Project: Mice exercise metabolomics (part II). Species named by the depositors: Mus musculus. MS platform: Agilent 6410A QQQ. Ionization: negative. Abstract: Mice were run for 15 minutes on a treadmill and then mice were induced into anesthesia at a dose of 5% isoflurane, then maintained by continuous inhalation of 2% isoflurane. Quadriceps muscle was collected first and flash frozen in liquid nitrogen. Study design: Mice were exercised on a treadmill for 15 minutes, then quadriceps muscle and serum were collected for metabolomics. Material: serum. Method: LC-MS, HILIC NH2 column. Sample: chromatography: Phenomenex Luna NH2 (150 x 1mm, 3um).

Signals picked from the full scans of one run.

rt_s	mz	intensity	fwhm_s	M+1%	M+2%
2053	311.913	9.2e2	33	-	-
2053	129.092	8.4e2	6	-	-
2053	855.979	7.8e2	16	-	-
2055	121.032	1.1e3	45	-	-
2055	271.158	9.9e2	13	-	-
2055	271.085	8.5e2	12	-	-
2055	259.923	7.6e2	8	-	-
2055	341.033	7.0e2	35	-	-
2056	250.044	8.6e2	40	-	-
2056	195.035	7.0e2	23	-	-
2057	274.054	1.5e3	58	-	-
2057	227.202	1.1e3	12	-	-
2057	331.922	7.9e2	5	-	-
2058	325.025	1.6e3	11	-	-
2059	227.204	1.4e3	40	-	-
2059	196.906	7.9e2	31	-	-
2059	262.063	6.9e2	15	-	-
2060	233.926	1.6e3	28	-	-
2060	272.885	1.2e3	33	-	-
2061	235.183	1.2e3	51	-	-
2062	162.842	7.4e2	14	-	-
2062	211.935	7.3e2	13	-	-
2063	129.094	1.0e3	22	-	-
2064	274.056	1.5e3	11	-	-
2064	287.915	1.2e3	40	-	-
2064	241.219	1.1e3	22	-	-
2064	265.148	1.0e3	27	-	-
2066	314.911	9.9e2	9	-	-
2066	185.155	7.9e2	16	-	-
2067	135.973	9.1e2	28	-	-
2067	332.919	8.0e2	28	-	-
2068	257.927	1.0e3	71	-	-
2069	326.027	9.5e2	11	-	-
2069	174.958	9.0e2	31	-	-
2070	141.020	8.9e2	15	-	-
2070	271.159	8.8e2	13	-	-
2071	211.066	8.9e2	4	-	-
2071	234.005	8.6e2	68	-	-
2072	365.031	9.5e2	36	-	-
2073	263.057	1.4e3	18	-	-
2073	292.895	7.0e2	27	-	-
2076	162.842	1.0e3	9	-	-
2077	209.068	1.2e3	14	-	-
2077	330.973	8.0e2	19	-	-
2077	225.084	7.1e2	9	-	-
2077	250.041	6.9e2	17	-	-
2078	330.980	1.1e3	17	-	-
2078	272.887	1.0e3	4	-	-
2078	225.082	7.6e2	21	-	-
2078	594.966	7.5e2	34	-	-
2079	233.929	1.5e3	11	-	-
2079	230.987	1.0e3	23	-	-
2079	199.174	1.0e3	5	-	-
2081	276.938	7.9e2	21	-	-
2081	330.084	7.4e2	38	-	-
2082	136.940	8.0e2	14	-	-
2082	327.017	7.3e2	20	-	-
2083	274.054	1.5e3	21	-	-
2083	177.043	1.2e3	101	-	-
2083	199.171	9.3e2	9	-	-
2084	195.039	7.0e2	11	-	-
2085	287.912	1.1e3	7	-	-
2087	272.885	1.3e3	12	-	-
2087	394.980	6.8e2	19	-	-
2088	292.891	7.4e2	8	-	-
2088	225.080	7.3e2	7	-	-
2089	230.991	8.8e2	8	-	-
2091	331.107	6.8e2	16	-	-
2092	271.157	9.5e2	13	-	-
2092	365.031	7.8e2	17	-	-
2093	250.047	6.8e2	9	-	-
2096	141.018	9.9e2	32	-	-
